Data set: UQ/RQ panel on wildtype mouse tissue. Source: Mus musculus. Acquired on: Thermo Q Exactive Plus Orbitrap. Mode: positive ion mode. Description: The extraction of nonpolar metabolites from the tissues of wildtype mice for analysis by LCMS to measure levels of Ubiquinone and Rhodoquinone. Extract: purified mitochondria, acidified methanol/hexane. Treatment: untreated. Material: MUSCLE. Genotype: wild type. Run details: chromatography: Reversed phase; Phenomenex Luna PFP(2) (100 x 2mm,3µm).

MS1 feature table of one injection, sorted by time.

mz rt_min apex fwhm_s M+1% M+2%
751.516 5.29 2.6e4 5 - -
683.553 5.29 2.4e4 4 - -
824.730 5.29 1.7e4 9 - -
777.583 5.29 1.5e4 6 - -
712.576 5.29 1.4e4 6 - -
707.489 5.29 1.3e4 14 - -
827.701 5.30 3.2e4 6 - -
951.720 5.30 3.2e4 7 - -
600.578 5.30 2.5e4 3 - -
739.666 5.30 2.0e4 10 - -
624.619 5.30 1.5e4 5 - -
839.744 5.31 3.6e4 4 - -
642.505 5.31 3.5e4 15 - -
878.751 5.31 3.4e4 18 80 -
819.619 5.31 3.0e4 7 - -
900.777 5.31 2.9e4 6 - -
806.764 5.31 2.8e4 3 - -
810.568 5.31 2.5e4 6 - -
783.702 5.31 2.3e4 9 - -
811.717 5.31 2.2e4 4 - -
796.545 5.31 2.1e4 3 - -
703.660 5.31 2.1e4 4 57 -
985.276 5.31 2.1e4 25 - -
770.669 5.31 1.6e4 7 - -
960.822 5.31 1.4e4 8 - -
938.285 5.31 1.3e4 2 - -
935.710 5.32 4.1e4 7 - -
884.708 5.32 3.9e4 6 - -
848.763 5.32 3.5e4 9 - -
859.685 5.32 3.4e4 14 - -
994.791 5.32 3.3e4 6 - -
731.484 5.32 3.0e4 8 - -
822.739 5.32 2.9e4 20 - -
695.553 5.32 2.3e4 7 - -
736.666 5.32 2.3e4 4 63 -
847.747 5.32 1.8e4 10 - -
982.824 5.32 1.4e4 6 - -
720.692 5.33 3.6e4 13 46 -
748.713 5.33 3.2e4 19 47 89
813.669 5.33 2.6e4 7 - -
760.579 5.33 2.3e4 7 - -
797.701 5.33 2.1e4 9 - -
706.690 5.33 1.9e4 5 52 -
725.648 5.33 1.9e4 5 - -
966.823 5.33 1.4e4 6 - -
693.454 5.33 1.3e4 6 - -
925.739 5.34 4.0e4 6 - -
815.692 5.34 3.9e4 4 - -
984.276 5.34 3.7e4 32 - -
899.730 5.34 3.6e4 9 - -
853.720 5.34 3.5e4 5 - -
874.769 5.34 3.4e4 10 60 -
876.791 5.34 2.7e4 4 - -
798.701 5.34 2.6e4 4 - -
683.959 5.34 2.2e4 3 - -
605.407 5.34 2.1e4 35 - -
858.679 5.34 2.0e4 4 - -
651.146 5.34 1.9e4 4 61 -
803.628 5.34 1.9e4 2 - -
673.523 5.34 1.8e4 56 - -
821.731 5.34 1.8e4 4 - -
849.755 5.34 1.8e4 7 - -
602.523 5.34 1.5e4 5 - -
640.665 5.34 1.4e4 10 - -
691.195 5.34 1.3e4 4 - -
754.517 5.34 1.3e4 14 - -
904.763 5.35 4.5e4 9 - -
882.785 5.35 4.3e4 6 - -
817.455 5.35 3.6e4 11 - -
680.652 5.35 3.1e4 18 - -
751.526 5.35 2.8e4 21 - -
776.736 5.35 2.4e4 6 - -
901.752 5.35 2.2e4 4 - -
612.505 5.35 2.0e4 48 - -
948.715 5.35 1.8e4 6 - -
746.559 5.35 1.6e4 17 - -
751.705 5.35 1.5e4 5 - -
619.434 5.35 1.4e4 4 - -
742.599 5.35 1.3e4 4 - -
766.531 5.36 4.0e4 56 - -
817.696 5.36 2.7e4 7 - -
873.763 5.36 2.4e4 9 - -
934.696 5.36 2.0e4 3 - -
823.741 5.36 1.9e4 12 - -
708.663 5.36 1.4e4 5 - -
715.583 5.36 1.3e4 6 - -
898.723 5.37 5.1e4 7 - -
729.561 5.37 3.5e4 2 - -
730.565 5.37 3.3e4 34 - -
748.561 5.37 2.9e4 5 - -
641.480 5.37 2.9e4 12 - -
762.562 5.37 2.7e4 7 - -
926.770 5.37 2.5e4 6 - -
710.636 5.37 2.3e4 4 - -
796.654 5.37 1.9e4 4 - -
780.697 5.37 1.9e4 7 - -
832.718 5.37 1.9e4 5 - -
980.743 5.37 1.5e4 10 - -
647.420 5.39 5.0e4 5 - -
861.760 5.39 4.7e4 9 - -
799.692 5.39 3.7e4 7 51 37
806.733 5.39 2.7e4 4 - -
800.689 5.39 2.4e4 4 56 -
761.578 5.39 2.3e4 6 - -
734.711 5.39 2.2e4 5 - -
820.760 5.39 2.1e4 12 - -
953.699 5.39 1.8e4 3 - -
762.709 5.39 1.7e4 19 - -
694.667 5.39 1.5e4 6 - -
681.668 5.39 1.4e4 13 - -
907.666 5.40 5.2e4 6 55 -
941.785 5.40 4.3e4 5 - -
710.512 5.40 4.0e4 44 - -
933.682 5.40 3.8e4 6 - -
614.488 5.40 3.8e4 209 - -
789.703 5.40 3.1e4 5 - -
658.506 5.40 2.9e4 17 - -
716.542 5.40 2.7e4 22 - -
623.384 5.40 2.2e4 6 50 -
723.487 5.40 2.0e4 5 - -
818.728 5.40 1.9e4 9 - -
764.553 5.40 1.6e4 12 - -
648.627 5.40 1.5e4 8 - -
785.684 5.40 1.5e4 7 - -
830.745 5.41 3.1e4 9 - -
929.750 5.41 2.2e4 8 - -
661.499 5.41 2.1e4 14 - -
618.606 5.41 1.7e4 7 - -
956.787 5.41 1.7e4 11 - -
763.558 5.41 1.6e4 19 - -
707.476 5.41 1.3e4 10 - -
815.671 5.42 3.5e4 7 - -
649.431 5.42 2.3e4 20 - -
667.683 5.42 1.9e4 10 - -
613.491 5.42 1.9e4 4 - -
693.471 5.42 1.6e4 2 - -
705.515 5.42 1.6e4 18 - -
798.690 5.42 1.5e4 3 - -
753.675 5.42 1.4e4 11 - -
819.608 5.42 1.3e4 3 - -
879.605 5.42 1.3e4 6 - -
697.562 5.43 4.9e4 6 60 -
658.627 5.43 2.7e4 5 58 -
661.642 5.43 1.4e4 15 - -
829.736 5.44 4.5e4 14 - -
666.698 5.44 4.5e4 9 - -
882.784 5.44 3.8e4 4 - -
975.747 5.44 3.7e4 5 - -
994.788 5.44 3.5e4 5 85 -
777.578 5.44 2.0e4 19 - -
808.741 5.44 1.9e4 9 - -
937.714 5.45 4.3e4 6 - -
989.698 5.45 3.6e4 6 80 -
943.813 5.45 3.0e4 2 - -
652.653 5.45 2.9e4 10 - -
998.791 5.45 2.7e4 10 - -
848.783 5.45 2.4e4 7 59 -
669.621 5.45 2.2e4 20 29 -
719.545 5.45 1.8e4 23 - -
754.664 5.45 1.6e4 10 - -
746.694 5.45 1.5e4 27 - -
997.804 5.45 1.5e4 6 - -
807.740 5.45 1.4e4 6 - -
790.586 5.45 1.3e4 5 - -
796.698 5.45 1.3e4 2 - -
610.612 5.46 5.0e4 12 - -
608.642 5.46 3.4e4 4 - -
811.726 5.46 2.6e4 5 - -
783.691 5.46 1.6e4 7 - -
908.245 5.46 1.4e4 4 91 -
955.783 5.46 1.3e4 7 - -
674.505 5.46 1.2e4 16 - -
993.693 5.47 4.9e4 7 - -
694.678 5.47 3.0e4 8 52 85
720.711 5.47 2.2e4 4 - -
981.678 5.47 2.0e4 7 - -
672.628 5.47 1.9e4 7 - -
956.810 5.47 1.8e4 5 - -
796.536 5.47 1.7e4 7 - -
706.694 5.47 1.7e4 12 - -
643.514 5.47 1.5e4 19 - -
774.725 5.47 1.4e4 13 76 -
957.774 5.47 1.4e4 6 - -
938.749 5.48 3.2e4 10 - -
810.546 5.48 2.5e4 13 - -
928.781 5.48 2.4e4 9 - -
775.575 5.48 1.5e4 55 - -
769.677 5.48 1.4e4 9 - -
824.738 5.48 1.4e4 6 - -
676.657 5.48 1.2e4 15 - -
908.805 5.49 5.0e4 10 - -
600.470 5.49 4.3e4 76 37 -
930.789 5.49 3.1e4 5 - -
932.805 5.49 3.0e4 12 - -
981.653 5.49 2.7e4 7 - -
806.762 5.49 2.2e4 6 - -
861.627 5.49 1.9e4 4 - -
934.824 5.50 3.9e4 7 - -
828.706 5.50 3.5e4 15 - -
879.773 5.50 3.2e4 8 - -
